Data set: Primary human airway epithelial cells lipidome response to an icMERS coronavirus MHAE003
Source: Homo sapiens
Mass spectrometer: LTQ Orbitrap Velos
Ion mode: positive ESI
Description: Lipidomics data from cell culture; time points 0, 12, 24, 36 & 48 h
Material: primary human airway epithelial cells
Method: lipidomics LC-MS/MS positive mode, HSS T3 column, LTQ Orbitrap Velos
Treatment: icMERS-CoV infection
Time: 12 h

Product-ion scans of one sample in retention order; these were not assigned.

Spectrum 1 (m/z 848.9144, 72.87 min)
peak_mz & Relative intensity \\
832.1890 & 100 \\
831.0607 & 42 \\
814.1385 & 39 \\
796.1558 & 13 \\
793.1619 & 4 \\
773.1782 & 4 \\
663.9637 & 3 \\
605.8799 & 4 \\
603.7991 & 5 \\
577.7394 & 28 \\
575.8052 & 17 \\
551.8064 & 5 \\
549.7259 & 23 \\
548.9966 & 4 \\

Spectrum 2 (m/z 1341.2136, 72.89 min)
peak_mz & Relative intensity \\
1324.4493 & 7 \\
1323.6399 & 23 \\
1281.6597 & 12 \\
1088.1003 & 6 \\
1043.3859 & 6 \\
793.0731 & 15 \\
780.9065 & 17 \\
779.9436 & 16 \\
766.0795 & 10 \\
764.9517 & 72 \\
753.9666 & 11 \\
738.9421 & 77 \\
737.9052 & 100 \\
736.8805 & 63 \\

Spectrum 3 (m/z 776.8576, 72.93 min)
peak_mz & Relative intensity \\
760.0840 & 100 \\
759.4727 & 45 \\
758.2208 & 7 \\
733.0421 & 2 \\
356.6997 & 3 \\

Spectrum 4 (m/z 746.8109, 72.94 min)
peak_mz & Relative intensity \\
746.8101 & 82 \\
728.7826 & 5 \\
605.5443 & 7 \\
564.6407 & 5 \\
340.3576 & 5 \\
326.3430 & 3 \\
184.0732 & 100 \\
137.1323 & 2 \\
123.1167 & 5 \\
111.1169 & 3 \\
109.1017 & 4 \\
97.1016 & 2 \\
95.0857 & 5 \\

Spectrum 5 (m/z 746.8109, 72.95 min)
peak_mz & Relative intensity \\
730.7598 & 5 \\
730.0043 & 100 \\
728.9641 & 97 \\
712.1056 & 12 \\
711.0316 & 8 \\
688.9214 & 6 \\
686.9056 & 7 \\
670.7982 & 5 \\
648.9647 & 5 \\
605.7659 & 99 \\
604.8300 & 6 \\
603.8293 & 6 \\
564.8509 & 58 \\
184.1643 & 26 \\

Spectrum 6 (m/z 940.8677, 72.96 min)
peak_mz & Relative intensity \\
924.1356 & 100 \\
923.3827 & 31 \\
922.2303 & 15 \\
883.1722 & 7 \\
882.3094 & 6 \\
683.8597 & 4 \\
681.7590 & 4 \\
657.7999 & 13 \\
656.8823 & 5 \\
655.8424 & 10 \\
641.7358 & 8 \\
615.8455 & 4 \\
589.7272 & 25 \\
563.7588 & 4 \\

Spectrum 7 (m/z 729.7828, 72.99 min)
peak_mz & Relative intensity \\
712.9381 & 10 \\
712.0200 & 100 \\
711.1829 & 10 \\
703.1104 & 7 \\
673.9083 & 9 \\
660.0620 & 8 \\
645.9965 & 7 \\
589.9312 & 7 \\
547.7363 & 7 \\
533.7831 & 7 \\
477.7550 & 9 \\
421.6889 & 7 \\
391.4076 & 17 \\
390.4366 & 17 \\

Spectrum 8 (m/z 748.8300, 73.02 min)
peak_mz & Relative intensity \\
748.8264 & 100 \\
730.8157 & 16 \\
356.3885 & 32 \\
300.3258 & 95 \\
296.3308 & 26 \\
282.3154 & 13 \\
272.2946 & 71 \\
268.2999 & 20 \\
254.2840 & 7 \\
244.2634 & 28 \\
240.2681 & 7 \\
216.2318 & 13 \\
188.2004 & 10 \\
184.0732 & 25 \\

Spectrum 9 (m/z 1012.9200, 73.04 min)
peak_mz & Relative intensity \\
996.1993 & 100 \\
995.4904 & 18 \\
978.2428 & 10 \\
715.8821 & 7 \\
713.8674 & 16 \\
712.8623 & 12 \\
711.9430 & 8 \\
689.8457 & 8 \\
688.8515 & 10 \\
687.8712 & 7 \\
686.9388 & 5 \\
661.8292 & 7 \\
629.7451 & 9 \\
628.7544 & 11 \\

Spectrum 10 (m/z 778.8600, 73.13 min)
peak_mz & Relative intensity \\
762.0160 & 100 \\
760.9259 & 18 \\
759.9440 & 4 \\
743.9268 & 14 \\
372.7195 & 3 \\

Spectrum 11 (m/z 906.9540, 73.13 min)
peak_mz & Relative intensity \\
890.1689 & 30 \\
889.2908 & 25 \\
872.1136 & 10 \\
842.2347 & 10 \\
663.8657 & 28 \\
662.0178 & 11 \\
635.8497 & 41 \\
633.8083 & 35 \\
607.8477 & 62 \\
606.8282 & 15 \\
605.7209 & 100 \\
579.7989 & 17 \\
577.7203 & 15 \\
521.6323 & 10 \\

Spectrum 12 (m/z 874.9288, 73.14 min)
peak_mz & Relative intensity \\
858.1620 & 31 \\
857.0913 & 24 \\
840.1221 & 100 \\
822.1440 & 11 \\
801.1361 & 5 \\
689.8954 & 7 \\
638.9241 & 8 \\
618.9008 & 10 \\
617.7961 & 6 \\
603.7971 & 5 \\
592.7485 & 10 \\
591.7806 & 5 \\
575.7629 & 10 \\
564.7586 & 7 \\

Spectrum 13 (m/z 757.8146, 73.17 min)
peak_mz & Relative intensity \\
739.9979 & 100 \\
701.9928 & 10 \\
687.9011 & 13 \\
673.9409 & 13 \\
645.9590 & 9 \\
631.8455 & 10 \\
617.8828 & 9 \\
603.8202 & 11 \\
589.7882 & 10 \\
575.7612 & 9 \\
561.7673 & 10 \\
533.7975 & 10 \\
505.6547 & 11 \\
477.6841 & 12 \\

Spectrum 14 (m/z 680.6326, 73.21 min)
peak_mz & Relative intensity \\
661.7400 & 27 \\
590.6599 & 47 \\
548.6105 & 19 \\
520.5792 & 49 \\
492.5511 & 58 \\
367.4119 & 24 \\
366.4093 & 54 \\
358.3956 & 18 \\
357.3922 & 100 \\
356.3876 & 88 \\
344.3522 & 41 \\
339.3810 & 49 \\
338.3778 & 49 \\
310.3469 & 18 \\

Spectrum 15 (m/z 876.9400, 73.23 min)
peak_mz & Relative intensity \\
860.1440 & 71 \\
859.2626 & 25 \\
842.1819 & 100 \\
841.2089 & 7 \\
824.1519 & 10 \\
803.2355 & 6 \\
620.8490 & 4 \\
605.8451 & 11 \\
603.7422 & 34 \\
579.8365 & 5 \\
577.7480 & 91 \\
576.8076 & 6 \\
575.8204 & 10 \\
551.7835 & 4 \\

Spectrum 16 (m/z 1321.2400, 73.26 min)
peak_mz & Relative intensity \\
1309.1746 & 27 \\
1304.6163 & 18 \\
1303.6924 & 58 \\
1284.6633 & 12 \\
1262.8446 & 17 \\
1152.2391 & 11 \\
1083.7880 & 14 \\
762.9137 & 14 \\
738.0423 & 9 \\
736.9069 & 100 \\
734.8945 & 13 \\
708.6860 & 9 \\
694.8800 & 15 \\
651.7324 & 10 \\

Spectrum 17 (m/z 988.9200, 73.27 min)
peak_mz & Relative intensity \\
972.2083 & 27 \\
971.1650 & 40 \\
716.9473 & 8 \\
689.8959 & 45 \\
688.9093 & 100 \\
687.9279 & 39 \\
661.8860 & 7 \\
660.8761 & 17 \\
659.8574 & 7 \\
632.8437 & 12 \\
631.8306 & 6 \\
605.7913 & 20 \\
604.7933 & 53 \\
603.7988 & 25 \\

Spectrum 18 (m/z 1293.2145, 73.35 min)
peak_mz & Relative intensity \\
1275.8177 & 93 \\
1264.3329 & 42 \\
1231.5198 & 43 \\
1196.5543 & 51 \\
1167.6051 & 43 \\
1166.7141 & 41 \\
1131.7911 & 83 \\
1124.3843 & 58 \\
1103.4713 & 71 \\
1011.3770 & 60 \\
708.9271 & 100 \\
688.6005 & 47 \\
553.4937 & 67 \\
548.0037 & 59 \\

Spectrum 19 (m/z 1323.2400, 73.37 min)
peak_mz & Relative intensity \\
1305.8713 & 5 \\
1304.6155 & 7 \\
1264.4298 & 5 \\
1262.0082 & 2 \\
1054.5555 & 3 \\
782.6437 & 2 \\
764.9203 & 4 \\
762.9537 & 16 \\
738.8823 & 3 \\
737.9243 & 11 \\
736.9790 & 100 \\
736.2959 & 10 \\
705.8290 & 2 \\
694.8836 & 2 \\

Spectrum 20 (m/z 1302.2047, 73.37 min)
peak_mz & Relative intensity \\
1294.6523 & 24 \\
1285.8416 & 83 \\
1284.7571 & 44 \\
1194.7391 & 24 \\
1142.9401 & 27 \\
742.8919 & 27 \\
742.0850 & 34 \\
667.0853 & 58 \\
665.9601 & 100 \\
665.0594 & 71 \\
638.9694 & 96 \\
637.8990 & 98 \\
636.9960 & 50 \\
589.3191 & 28 \\

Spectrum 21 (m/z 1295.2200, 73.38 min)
peak_mz & Relative intensity \\
1287.0146 & 16 \\
1277.8177 & 62 \\
1226.3685 & 27 \\
1100.1472 & 16 \\
1083.1445 & 33 \\
1044.1462 & 26 \\
1043.1194 & 40 \\
952.3751 & 24 \\
737.0728 & 44 \\
734.9247 & 92 \\
710.0234 & 15 \\
708.9043 & 100 \\
652.9825 & 41 \\
616.4966 & 24 \\

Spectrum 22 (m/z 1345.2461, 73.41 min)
peak_mz & Relative intensity \\
1329.6160 & 19 \\
1328.7887 & 100 \\
1302.0262 & 24 \\
1293.8831 & 18 \\
1288.8053 & 29 \\
1274.6279 & 22 \\
1263.3916 & 18 \\
1236.1449 & 51 \\
1132.2312 & 18 \\
1105.5544 & 26 \\
785.6932 & 21 \\
761.7866 & 24 \\
617.8538 & 18 \\
560.8120 & 26 \\

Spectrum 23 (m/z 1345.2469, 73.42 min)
peak_mz & Relative intensity \\
1329.7528 & 44 \\
1328.6891 & 53 \\
1327.6443 & 100 \\
1326.7056 & 37 \\
1297.0840 & 23 \\
1287.7395 & 42 \\
1181.6753 & 21 \\
1091.0034 & 21 \\
992.7313 & 31 \\
786.9515 & 25 \\
738.8415 & 25 \\
737.0260 & 36 \\
576.6046 & 33 \\
472.5504 & 33 \\

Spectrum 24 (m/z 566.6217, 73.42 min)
peak_mz & Relative intensity \\
566.6187 & 100 \\
549.6148 & 3 \\
548.6187 & 4 \\
409.4595 & 14 \\
408.4586 & 6 \\
395.4425 & 5 \\
357.3917 & 30 \\
356.3886 & 18 \\
339.3815 & 23 \\
338.3781 & 22 \\
329.3615 & 18 \\
328.3575 & 14 \\
283.3196 & 3 \\
282.3151 & 4 \\

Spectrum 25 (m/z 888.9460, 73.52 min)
peak_mz & Relative intensity \\
872.2089 & 100 \\
871.2506 & 56 \\
870.3724 & 9 \\
854.0978 & 48 \\
845.2493 & 8 \\
843.2875 & 8 \\
836.2030 & 7 \\
776.1796 & 6 \\
632.9958 & 6 \\
622.9434 & 6 \\
604.9341 & 26 \\
594.8477 & 6 \\
577.8215 & 5 \\
550.8508 & 7 \\

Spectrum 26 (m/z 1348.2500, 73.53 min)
peak_mz & Relative intensity \\
1330.7977 & 100 \\
1329.8461 & 21 \\
1317.0304 & 23 \\
1313.1173 & 37 \\
1290.6056 & 31 \\
1261.7673 & 24 \\
1236.4779 & 19 \\
1081.2482 & 23 \\
1009.1234 & 18 \\
788.0026 & 35 \\
766.1172 & 27 \\
737.9211 & 33 \\
737.0094 & 31 \\
557.6289 & 20 \\

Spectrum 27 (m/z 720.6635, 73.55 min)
peak_mz & Relative intensity \\
664.7043 & 10 \\
600.9910 & 10 \\
597.6030 & 10 \\
396.7891 & 12 \\
384.4140 & 13 \\
369.3516 & 32 \\
281.0671 & 9 \\
201.7813 & 10 \\
184.0733 & 100 \\
112.0681 & 11 \\

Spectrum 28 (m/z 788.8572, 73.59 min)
peak_mz & Relative intensity \\
788.8575 & 32 \\
284.2946 & 6 \\
185.0772 & 3 \\
184.0733 & 100 \\
124.9997 & 6 \\
123.1168 & 3 \\
109.1015 & 2 \\
95.0854 & 3 \\

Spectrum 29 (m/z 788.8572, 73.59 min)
peak_mz & Relative intensity \\
772.9586 & 4 \\
772.0681 & 100 \\
771.0852 & 70 \\
770.1326 & 9 \\
755.0858 & 3 \\
754.0469 & 19 \\
753.0200 & 7 \\
744.3628 & 4 \\
743.0771 & 3 \\
730.9595 & 4 \\
729.0627 & 6 \\
603.8510 & 18 \\
552.8959 & 9 \\
184.1421 & 32 \\

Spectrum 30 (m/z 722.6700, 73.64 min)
peak_mz & Relative intensity \\
705.8075 & 81 \\
705.0975 & 39 \\
704.1283 & 25 \\
687.8867 & 5 \\
665.9454 & 11 \\
664.7306 & 7 \\
663.9796 & 7 \\
662.9709 & 8 \\
662.0216 & 7 \\
632.9203 & 6 \\
605.6059 & 4 \\
492.6608 & 6 \\
371.4467 & 100 \\
369.4189 & 93 \\

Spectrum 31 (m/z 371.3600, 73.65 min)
peak_mz & Relative intensity \\
352.7346 & 51 \\
329.1224 & 100 \\
311.3816 & 23 \\
260.3149 & 45 \\
195.0065 & 35 \\
177.2049 & 20 \\
175.2217 & 20 \\
162.2045 & 60 \\
148.1531 & 23 \\
147.0683 & 30 \\
135.1669 & 31 \\

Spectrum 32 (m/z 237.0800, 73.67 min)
peak_mz & Relative intensity \\
237.0829 & 11 \\
195.0359 & 100 \\
134.9785 & 4 \\
116.9680 & 36 \\

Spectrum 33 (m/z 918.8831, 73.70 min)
peak_mz & Relative intensity \\
901.0123 & 50 \\
872.9019 & 38 \\
709.1011 & 36 \\
702.8422 & 37 \\
594.6609 & 54 \\
552.4459 & 51 \\
352.3936 & 100 \\
332.3343 & 35 \\
325.1158 & 44 \\
296.3307 & 43 \\
292.0898 & 35 \\
184.0735 & 97 \\
169.2167 & 34 \\
95.0859 & 47 \\

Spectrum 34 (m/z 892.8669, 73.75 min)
peak_mz & Relative intensity \\
876.2534 & 100 \\
875.2153 & 70 \\
874.2052 & 20 \\
858.0382 & 21 \\
856.9978 & 15 \\
834.2327 & 10 \\
821.0848 & 9 \\
788.9818 & 14 \\
619.8871 & 28 \\
593.8153 & 20 \\
591.7897 & 10 \\
563.8269 & 8 \\
219.1519 & 9 \\
201.1761 & 45 \\

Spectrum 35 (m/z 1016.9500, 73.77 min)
peak_mz & Relative intensity \\
1000.1980 & 68 \\
717.8676 & 100 \\
716.9021 & 84 \\
715.9110 & 26 \\
689.8726 & 45 \\
688.8738 & 35 \\
687.8320 & 15 \\
661.8060 & 26 \\
660.8154 & 24 \\
633.7423 & 13 \\
632.7848 & 15 \\
605.7173 & 38 \\
604.7217 & 48 \\
603.7064 & 18 \\

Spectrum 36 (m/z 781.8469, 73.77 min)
peak_mz & Relative intensity \\
781.8354 & 7 \\
664.7325 & 100 \\
646.7217 & 8 \\
356.3886 & 2 \\
352.3936 & 19 \\
118.1227 & 8 \\

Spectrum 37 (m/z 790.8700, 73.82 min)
peak_mz & Relative intensity \\
774.0685 & 65 \\
773.0990 & 41 \\
772.1292 & 8 \\
756.1094 & 5 \\
745.1343 & 2 \\
732.9625 & 3 \\
730.9218 & 3 \\
605.7600 & 47 \\
592.9252 & 100 \\
535.9645 & 2 \\
534.8286 & 5 \\
426.6728 & 2 \\
340.7472 & 2 \\
184.1706 & 3 \\

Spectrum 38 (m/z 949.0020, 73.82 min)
peak_mz & Relative intensity \\
932.1647 & 36 \\
931.2994 & 73 \\
914.2037 & 29 \\
896.2109 & 14 \\
884.2622 & 14 \\
677.9266 & 100 \\
675.7979 & 78 \\
663.9083 & 22 \\
649.8042 & 52 \\
647.7793 & 22 \\
592.8578 & 44 \\
577.7288 & 35 \\
563.6263 & 19 \\
549.7503 & 53 \\

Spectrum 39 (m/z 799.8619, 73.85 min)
peak_mz & Relative intensity \\
782.9238 & 11 \\
782.0532 & 100 \\
715.9755 & 10 \\
688.0100 & 10 \\
673.9730 & 10 \\
668.9902 & 12 \\
668.0586 & 10 \\
645.9342 & 10 \\
631.8837 & 10 \\
589.9199 & 10 \\
575.8301 & 9 \\
561.8058 & 9 \\
547.7546 & 11 \\
519.7405 & 9 \\

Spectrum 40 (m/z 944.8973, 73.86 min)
peak_mz & Relative intensity \\
928.1925 & 88 \\
927.3209 & 100 \\
926.4856 & 45 \\
913.2720 & 8 \\
910.2180 & 18 \\
909.3096 & 11 \\
887.1616 & 10 \\
885.0096 & 13 \\
676.8903 & 7 \\
673.9393 & 10 \\
672.0126 & 8 \\
659.9258 & 8 \\
645.9854 & 16 \\
563.7991 & 7 \\

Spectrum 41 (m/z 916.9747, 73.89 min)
peak_mz & Relative intensity \\
900.2354 & 29 \\
899.2723 & 13 \\
898.2133 & 2 \\
882.2073 & 100 \\
864.1896 & 10 \\
843.2261 & 3 \\
650.9725 & 6 \\
594.8784 & 7 \\

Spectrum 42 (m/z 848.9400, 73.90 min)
peak_mz & Relative intensity \\
830.4172 & 100 \\
592.0417 & 37 \\
591.0531 & 17 \\
535.9890 & 17 \\
534.9640 & 9 \\

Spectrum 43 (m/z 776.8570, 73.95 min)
peak_mz & Relative intensity \\
760.7832 & 3 \\
760.0710 & 100 \\
759.1024 & 42 \\
731.0490 & 2 \\
718.8555 & 2 \\
594.8777 & 3 \\
184.0093 & 2 \\

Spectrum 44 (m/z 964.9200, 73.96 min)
peak_mz & Relative intensity \\
948.2593 & 25 \\
947.2264 & 17 \\
848.2119 & 30 \\
847.1862 & 18 \\
691.9001 & 94 \\
690.8873 & 93 \\
689.8969 & 29 \\
665.8289 & 82 \\
664.8733 & 88 \\
663.8604 & 52 \\
662.8610 & 29 \\
579.7418 & 65 \\
578.7319 & 100 \\
577.7344 & 39 \\

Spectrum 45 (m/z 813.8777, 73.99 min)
peak_mz & Relative intensity \\
796.1007 & 100 \\
758.0923 & 15 \\
744.0590 & 14 \\
730.0919 & 14 \\
716.1216 & 11 \\
687.9846 & 13 \\
673.9470 & 12 \\
660.0077 & 11 \\
617.9359 & 10 \\
603.8951 & 12 \\
589.8463 & 12 \\
575.7887 & 12 \\
547.8755 & 10 \\
184.1248 & 11 \\

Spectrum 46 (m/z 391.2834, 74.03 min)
peak_mz & Relative intensity \\
374.3542 & 3 \\
373.4257 & 13 \\
279.2009 & 100 \\
261.2799 & 15 \\
167.0969 & 19 \\
149.0351 & 84 \\
113.0783 & 28 \\
71.0790 & 7 \\

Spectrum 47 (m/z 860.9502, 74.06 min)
peak_mz & Relative intensity \\
844.1610 & 100 \\
843.2173 & 74 \\
842.1053 & 13 \\
829.0283 & 3 \\
825.9746 & 3 \\
816.0739 & 4 \\
801.0906 & 3 \\
800.3126 & 3 \\
651.0674 & 6 \\
608.5983 & 3 \\
604.9666 & 6 \\
576.8910 & 10 \\
566.9178 & 3 \\
548.8652 & 4 \\

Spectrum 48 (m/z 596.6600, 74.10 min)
peak_mz & Relative intensity \\
579.6695 & 23 \\
578.7359 & 47 \\
577.9982 & 25 \\
536.5849 & 9 \\
441.7180 & 21 \\
400.6519 & 9 \\
359.1763 & 100 \\

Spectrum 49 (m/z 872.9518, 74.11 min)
peak_mz & Relative intensity \\
856.1984 & 92 \\
855.2065 & 100 \\
854.3777 & 15 \\
838.1780 & 42 \\
837.1907 & 9 \\
831.1329 & 10 \\
817.2620 & 7 \\
815.2079 & 15 \\
814.1614 & 8 \\
775.1943 & 9 \\
687.8588 & 39 \\
636.9408 & 45 \\
606.9066 & 7 \\
184.2208 & 7 \\

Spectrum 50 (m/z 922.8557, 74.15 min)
peak_mz & Relative intensity \\
906.1250 & 33 \\
905.2120 & 100 \\
904.2649 & 24 \\
865.0291 & 14 \\
863.7229 & 26 \\
806.2163 & 18 \\
677.9316 & 42 \\
663.7864 & 25 \\
651.8757 & 40 \\
649.8330 & 97 \\
625.9130 & 12 \\
623.8492 & 24 \\
537.7852 & 19 \\
523.7404 & 8 \\

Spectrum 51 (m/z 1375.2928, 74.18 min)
peak_mz & Relative intensity \\
1359.2134 & 51 \\
1358.3956 & 100 \\
1344.9205 & 27 \\
1316.7566 & 26 \\
1313.7990 & 20 \\
1232.9043 & 20 \\
1173.5175 & 19 \\
1134.6407 & 17 \\
1022.9515 & 19 \\
813.9799 & 27 \\
789.9495 & 17 \\
766.0936 & 36 \\
764.9702 & 44 \\
622.0414 & 20 \\

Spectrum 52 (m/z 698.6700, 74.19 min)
peak_mz & Relative intensity \\
615.3751 & 17 \\
599.2779 & 16 \\
581.6414 & 100 \\
580.6324 & 19 \\
567.6257 & 28 \\
453.3300 & 16 \\
350.3879 & 16 \\
350.3634 & 14 \\
311.2939 & 20 \\
299.0625 & 17 \\
288.8665 & 14 \\
97.1012 & 14 \\

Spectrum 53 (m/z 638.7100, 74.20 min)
peak_mz & Relative intensity \\
638.7086 & 100 \\
620.6978 & 18 \\
619.6947 & 38 \\
357.3921 & 4 \\
356.3885 & 3 \\
354.4003 & 8 \\
353.3970 & 39 \\
352.3936 & 27 \\
329.3610 & 4 \\
328.3570 & 4 \\
326.3693 & 6 \\
325.3658 & 37 \\
324.3624 & 30 \\
296.3313 & 3 \\

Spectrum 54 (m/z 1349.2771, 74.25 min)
peak_mz & Relative intensity \\
1333.7434 & 30 \\
1332.7333 & 100 \\
1331.8467 & 79 \\
1314.4080 & 44 \\
1304.6980 & 32 \\
1292.6733 & 23 \\
1280.7582 & 18 \\
1263.6365 & 27 \\
1248.7761 & 29 \\
1150.8848 & 23 \\
763.9586 & 39 \\
762.8650 & 19 \\
738.1384 & 18 \\
464.4662 & 20 \\

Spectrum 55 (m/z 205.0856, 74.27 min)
peak_mz & Relative intensity \\
163.8634 & 6 \\
163.1884 & 100 \\
150.0128 & 29 \\
148.1893 & 5 \\
135.1634 & 12 \\
133.0893 & 22 \\
127.0749 & 5 \\
123.0823 & 12 \\

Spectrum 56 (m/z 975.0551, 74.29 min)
peak_mz & Relative intensity \\
958.2742 & 100 \\
957.4469 & 43 \\
956.4049 & 10 \\
940.2926 & 82 \\
922.2529 & 22 \\
917.2771 & 5 \\
916.0803 & 4 \\
915.0798 & 6 \\
703.9624 & 16 \\
701.9054 & 3 \\
677.9541 & 11 \\
675.7912 & 52 \\
651.7991 & 17 \\
649.7507 & 14 \\

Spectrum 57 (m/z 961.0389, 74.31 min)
peak_mz & Relative intensity \\
944.2651 & 100 \\
943.3840 & 16 \\
942.5444 & 9 \\
926.2800 & 97 \\
925.1074 & 7 \\
915.6588 & 2 \\
908.3400 & 14 \\
661.9495 & 3 \\
577.7576 & 2 \\
539.8040 & 3 \\

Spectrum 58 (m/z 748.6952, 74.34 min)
peak_mz & Relative intensity \\
687.9062 & 8 \\
669.8986 & 6 \\
661.6915 & 7 \\
610.8745 & 10 \\
576.6374 & 7 \\
571.4521 & 7 \\
539.8566 & 9 \\
481.9828 & 7 \\
361.1278 & 7 \\
203.2553 & 7 \\
184.0731 & 100 \\
90.9938 & 6 \\

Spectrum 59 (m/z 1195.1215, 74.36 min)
peak_mz & Relative intensity \\
1178.5969 & 76 \\
1177.6683 & 100 \\
1176.9722 & 42 \\
1167.6871 & 8 \\
1139.3202 & 12 \\
1135.6053 & 22 \\
1050.3093 & 9 \\
995.0215 & 9 \\
912.1714 & 13 \\
670.8440 & 8 \\
601.8118 & 10 \\
587.7319 & 8 \\
582.6692 & 8 \\
261.3150 & 8 \\

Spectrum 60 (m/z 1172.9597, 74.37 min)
peak_mz & Relative intensity \\
1155.5594 & 19 \\
1154.8193 & 17 \\
1117.3073 & 21 \\
1031.2236 & 4 \\
1021.4717 & 4 \\
1011.3506 & 4 \\
1001.0875 & 4 \\
961.0566 & 4 \\
920.8392 & 100 \\
919.9648 & 26 \\
919.1846 & 6 \\
891.1096 & 5 \\
667.5367 & 6 \\
436.8199 & 4 \\

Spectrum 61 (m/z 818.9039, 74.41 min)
peak_mz & Relative intensity \\
818.9041 & 100 \\
800.8976 & 3 \\
590.6624 & 1 \\
562.6285 & 3 \\
506.5649 & 1 \\
356.3886 & 3 \\
328.3615 & 1 \\
300.3255 & 3 \\
282.3182 & 1 \\
258.2798 & 1 \\
185.0773 & 1 \\
184.0729 & 14 \\
156.1380 & 2 \\
106.9136 & 1 \\

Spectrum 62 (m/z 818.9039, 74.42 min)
peak_mz & Relative intensity \\
802.1183 & 100 \\
801.1274 & 49 \\
773.2454 & 4 \\
759.0016 & 3 \\
663.7416 & 3 \\
633.9166 & 9 \\
562.9960 & 4 \\

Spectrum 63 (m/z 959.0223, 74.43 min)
peak_mz & Relative intensity \\
942.3016 & 33 \\
941.3219 & 13 \\
940.3241 & 3 \\
924.3191 & 100 \\
923.4237 & 6 \\
906.2382 & 14 \\
885.4039 & 4 \\

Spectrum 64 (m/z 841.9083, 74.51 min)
peak_mz & Relative intensity \\
825.1602 & 7 \\
824.1381 & 100 \\
772.0706 & 9 \\
758.1770 & 7 \\
744.1090 & 8 \\
730.0148 & 8 \\
716.1210 & 8 \\
702.0522 & 7 \\
688.0641 & 12 \\
673.9705 & 9 \\
631.9422 & 8 \\
603.9315 & 10 \\
589.8361 & 8 \\
547.7633 & 9 \\

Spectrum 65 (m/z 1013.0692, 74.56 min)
peak_mz & Relative intensity \\
1005.0150 & 4 \\
997.3519 & 24 \\
996.3191 & 100 \\
980.4359 & 8 \\
979.2812 & 14 \\
978.3339 & 16 \\
970.3994 & 5 \\
968.4128 & 6 \\
961.2560 & 5 \\
958.2959 & 6 \\
956.1768 & 4 \\
955.1477 & 5 \\
954.1573 & 11 \\
953.4558 & 5 \\

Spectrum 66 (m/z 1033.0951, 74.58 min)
peak_mz & Relative intensity \\
856.9924 & 3 \\
739.0283 & 3 \\
646.4390 & 3 \\
596.3452 & 3 \\
498.2741 & 4 \\
405.3450 & 3 \\
235.1960 & 3 \\
227.7968 & 3 \\
204.1014 & 4 \\
184.0731 & 100 \\
125.0002 & 3 \\
118.0153 & 3 \\
111.1169 & 4 \\
109.1020 & 3 \\

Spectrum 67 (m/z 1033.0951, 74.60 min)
peak_mz & Relative intensity \\
1016.2291 & 62 \\
1015.2406 & 100 \\
1000.0813 & 92 \\
998.0928 & 26 \\
984.2137 & 21 \\
980.4589 & 20 \\
977.3204 & 14 \\
970.4215 & 15 \\
968.2876 & 12 \\
759.0231 & 20 \\
734.0194 & 30 \\
732.9969 & 19 \\
732.0417 & 24 \\
731.0121 & 13 \\

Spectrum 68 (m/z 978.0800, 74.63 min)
peak_mz & Relative intensity \\
961.3182 & 16 \\
960.3304 & 100 \\
959.5110 & 10 \\
943.4227 & 12 \\
942.4338 & 14 \\
922.0894 & 4 \\
920.1233 & 3 \\
918.1509 & 2 \\
847.2561 & 11 \\
678.9103 & 14 \\
677.8582 & 6 \\
652.9006 & 5 \\
651.8131 & 2 \\
608.8993 & 2 \\

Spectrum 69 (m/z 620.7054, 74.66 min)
peak_mz & Relative intensity \\
620.9750 & 100 \\
620.3536 & 14 \\

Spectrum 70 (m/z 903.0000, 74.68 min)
peak_mz & Relative intensity \\
886.2260 & 100 \\
885.3663 & 47 \\
884.3965 & 17 \\
868.2596 & 5 \\
845.3236 & 7 \\
844.6229 & 7 \\
843.0695 & 4 \\
667.0082 & 17 \\
665.9696 & 8 \\
603.7153 & 33 \\
594.9412 & 9 \\
590.9233 & 5 \\
589.8997 & 5 \\
547.7694 & 6 \\

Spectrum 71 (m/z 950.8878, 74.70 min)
peak_mz & Relative intensity \\
934.1526 & 25 \\
933.1851 & 57 \\
932.3556 & 23 \\
923.2238 & 12 \\
922.2748 & 13 \\
916.0237 & 11 \\
891.3649 & 13 \\
691.9353 & 10 \\
680.1171 & 9 \\
677.9031 & 60 \\
663.8782 & 13 \\
651.8575 & 100 \\
649.9246 & 14 \\
565.7064 & 9 \\

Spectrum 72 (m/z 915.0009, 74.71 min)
peak_mz & Relative intensity \\
898.2871 & 70 \\
897.2646 & 100 \\
896.2811 & 13 \\
883.3219 & 7 \\
880.2502 & 42 \\
879.3522 & 10 \\
873.1675 & 7 \\
858.1506 & 7 \\
857.1763 & 18 \\
856.0956 & 8 \\
855.1931 & 9 \\
831.2498 & 7 \\
817.2260 & 9 \\
593.0114 & 7 \\

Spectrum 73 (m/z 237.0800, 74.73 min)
peak_mz & Relative intensity \\
237.0829 & 12 \\
195.0359 & 100 \\
134.9785 & 4 \\
116.9680 & 37 \\

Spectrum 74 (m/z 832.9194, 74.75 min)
peak_mz & Relative intensity \\
816.1842 & 87 \\
815.1129 & 100 \\
787.0793 & 6 \\
775.2184 & 5 \\
552.8148 & 6 \\
355.1907 & 17 \\

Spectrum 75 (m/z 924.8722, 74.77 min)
peak_mz & Relative intensity \\
909.5432 & 9 \\
908.0806 & 25 \\
907.2368 & 100 \\
906.2955 & 52 \\
883.0032 & 10 \\
868.0151 & 7 \\
867.0743 & 15 \\
865.9816 & 9 \\
865.1886 & 16 \\
840.1605 & 5 \\
823.0240 & 6 \\
739.9265 & 5 \\
651.8911 & 26 \\
625.8124 & 11 \\

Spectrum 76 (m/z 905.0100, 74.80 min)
peak_mz & Relative intensity \\
905.0234 & 100 \\
886.0138 & 8 \\
779.4827 & 5 \\
648.5750 & 20 \\
605.5513 & 8 \\
591.6614 & 11 \\
525.6037 & 6 \\
460.4103 & 6 \\
365.7365 & 5 \\
277.1428 & 6 \\
192.0235 & 5 \\
146.1707 & 6 \\
132.1263 & 5 \\
97.1010 & 6 \\

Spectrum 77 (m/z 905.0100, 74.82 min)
peak_mz & Relative intensity \\
888.2063 & 100 \\
887.2657 & 23 \\
886.3185 & 11 \\
869.3538 & 3 \\
846.9304 & 3 \\
845.1975 & 3 \\
648.7821 & 13 \\
647.8923 & 9 \\
607.7947 & 3 \\
605.7600 & 18 \\
604.9298 & 7 \\
603.8445 & 9 \\
577.8339 & 3 \\
565.0121 & 3 \\

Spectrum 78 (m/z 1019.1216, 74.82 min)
peak_mz & Relative intensity \\
983.7055 & 70 \\
847.0232 & 77 \\
838.2603 & 85 \\
614.6058 & 86 \\
591.8232 & 99 \\
566.1907 & 100 \\
218.7475 & 83 \\
201.0581 & 84 \\
193.8036 & 79 \\
184.0746 & 85 \\
152.1376 & 72 \\
133.0408 & 71 \\
106.9148 & 92 \\
97.1255 & 76 \\

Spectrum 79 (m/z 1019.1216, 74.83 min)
peak_mz & Relative intensity \\
1002.2864 & 9 \\
1001.3262 & 100 \\
984.3890 & 7 \\
983.4534 & 7 \\
964.2644 & 3 \\
745.8882 & 7 \\
720.0481 & 5 \\
718.0073 & 16 \\
689.9536 & 4 \\
663.8562 & 3 \\
633.8250 & 4 \\
607.7306 & 6 \\
605.8125 & 3 \\
579.8132 & 6 \\

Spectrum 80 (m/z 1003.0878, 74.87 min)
peak_mz & Relative intensity \\
987.3167 & 8 \\
986.3475 & 100 \\
985.2926 & 87 \\
973.3405 & 7 \\
968.3881 & 85 \\
967.1598 & 12 \\
957.3965 & 9 \\
950.3840 & 13 \\
948.1162 & 7 \\
947.3417 & 10 \\
943.1271 & 20 \\
929.4030 & 15 \\
704.0521 & 9 \\
678.9834 & 9 \\

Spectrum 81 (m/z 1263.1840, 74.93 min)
peak_mz & Relative intensity \\
1248.1987 & 6 \\
1247.4458 & 100 \\
1246.5242 & 25 \\
1234.3700 & 7 \\
1165.5051 & 7 \\
1097.4966 & 7 \\
994.9191 & 5 \\
961.3776 & 10 \\
960.3757 & 6 \\
818.0955 & 5 \\
804.9917 & 6 \\
729.1010 & 6 \\
515.7745 & 5 \\
464.8071 & 5 \\

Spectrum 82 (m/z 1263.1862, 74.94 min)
peak_mz & Relative intensity \\
1246.6592 & 100 \\
1245.5848 & 31 \\
1244.4530 & 10 \\
1233.5757 & 9 \\
1122.4087 & 9 \\
1096.4591 & 9 \\
1090.4849 & 9 \\
1054.3241 & 13 \\
954.2560 & 11 \\
824.2391 & 9 \\
682.0955 & 9 \\
613.9490 & 15 \\
585.8090 & 13 \\
477.7123 & 9 \\

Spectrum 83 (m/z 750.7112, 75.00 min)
peak_mz & Relative intensity \\
707.5051 & 5 \\
609.5110 & 3 \\
606.0127 & 4 \\
601.5352 & 3 \\
588.0482 & 3 \\
497.1671 & 3 \\
444.0894 & 3 \\
185.0759 & 8 \\
184.0730 & 100 \\
172.0535 & 3 \\
166.1798 & 3 \\
164.0089 & 5 \\
109.1013 & 4 \\
99.1249 & 3 \\

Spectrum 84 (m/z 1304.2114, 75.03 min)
peak_mz & Relative intensity \\
1288.6519 & 20 \\
1287.6799 & 100 \\
1286.9285 & 32 \\
1269.7219 & 12 \\
1261.2620 & 17 \\
1247.6560 & 23 \\
1246.7334 & 30 \\
1245.6476 & 10 \\
1215.4863 & 13 \\
997.5963 & 10 \\
751.0585 & 10 \\
720.9358 & 10 \\
694.9253 & 39 \\
692.8608 & 9 \\

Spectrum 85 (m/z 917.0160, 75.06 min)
peak_mz & Relative intensity \\
900.2485 & 100 \\
899.2937 & 60 \\
898.2789 & 10 \\
885.3224 & 3 \\
882.0760 & 11 \\
872.3491 & 2 \\
864.2950 & 3 \\
859.1101 & 6 \\
857.3663 & 11 \\
829.8367 & 4 \\
819.2253 & 3 \\
595.0364 & 4 \\
578.9695 & 2 \\
537.7162 & 2 \\

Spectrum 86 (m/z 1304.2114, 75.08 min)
peak_mz & Relative intensity \\
1287.5908 & 10 \\
1286.7341 & 100 \\
1285.7947 & 14 \\
1269.4427 & 12 \\
1258.7856 & 16 \\
1246.7245 & 17 \\
1246.1244 & 23 \\
1244.7290 & 29 \\
1219.7515 & 10 \\
1217.1082 & 13 \\
1215.6593 & 12 \\
1202.6581 & 11 \\
1082.3763 & 12 \\
878.1554 & 10 \\

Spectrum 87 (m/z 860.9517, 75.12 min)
peak_mz & Relative intensity \\
860.9504 & 100 \\
813.7645 & 2 \\
787.7693 & 2 \\
652.9979 & 3 \\
447.4291 & 2 \\
407.9311 & 2 \\
356.3888 & 38 \\
338.3772 & 7 \\
328.3606 & 3 \\
300.3261 & 46 \\
296.3335 & 4 \\
282.3179 & 7 \\
184.0730 & 20 \\
166.9964 & 2 \\

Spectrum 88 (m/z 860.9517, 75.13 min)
peak_mz & Relative intensity \\
844.1888 & 100 \\
843.2815 & 41 \\
842.3154 & 5 \\
831.2279 & 2 \\
826.1635 & 2 \\
824.8768 & 2 \\
801.1616 & 2 \\
800.2930 & 2 \\
788.7968 & 2 \\
675.9286 & 2 \\

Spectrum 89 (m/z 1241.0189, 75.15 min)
peak_mz & Relative intensity \\
1223.5485 & 100 \\
1222.8752 & 42 \\
1210.9724 & 9 \\
1209.8665 & 5 \\
1181.5680 & 5 \\
1180.7638 & 8 \\
1163.0093 & 4 \\
975.3140 & 3 \\
857.9886 & 4 \\
708.6608 & 4 \\
685.8182 & 4 \\
680.8171 & 30 \\
652.8340 & 8 \\
638.8175 & 16 \\

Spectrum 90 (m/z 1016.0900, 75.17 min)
peak_mz & Relative intensity \\
999.4240 & 64 \\
998.3645 & 100 \\
986.3256 & 10 \\
981.5176 & 70 \\
980.8442 & 32 \\
971.3263 & 13 \\
963.3296 & 15 \\
958.1470 & 13 \\
956.1644 & 19 \\
932.1343 & 13 \\
903.4948 & 12 \\
760.0571 & 8 \\
717.1156 & 10 \\
511.8193 & 10 \\

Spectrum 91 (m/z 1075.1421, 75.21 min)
peak_mz & Relative intensity \\
1059.1604 & 9 \\
1058.2897 & 23 \\
1057.3544 & 43 \\
1056.5819 & 7 \\
1040.4391 & 17 \\
1039.4567 & 9 \\
1028.7742 & 9 \\
1028.0441 & 100 \\
1010.4320 & 20 \\
1005.5146 & 7 \\
998.1700 & 42 \\
965.3779 & 9 \\
774.0791 & 7 \\
587.7714 & 8 \\
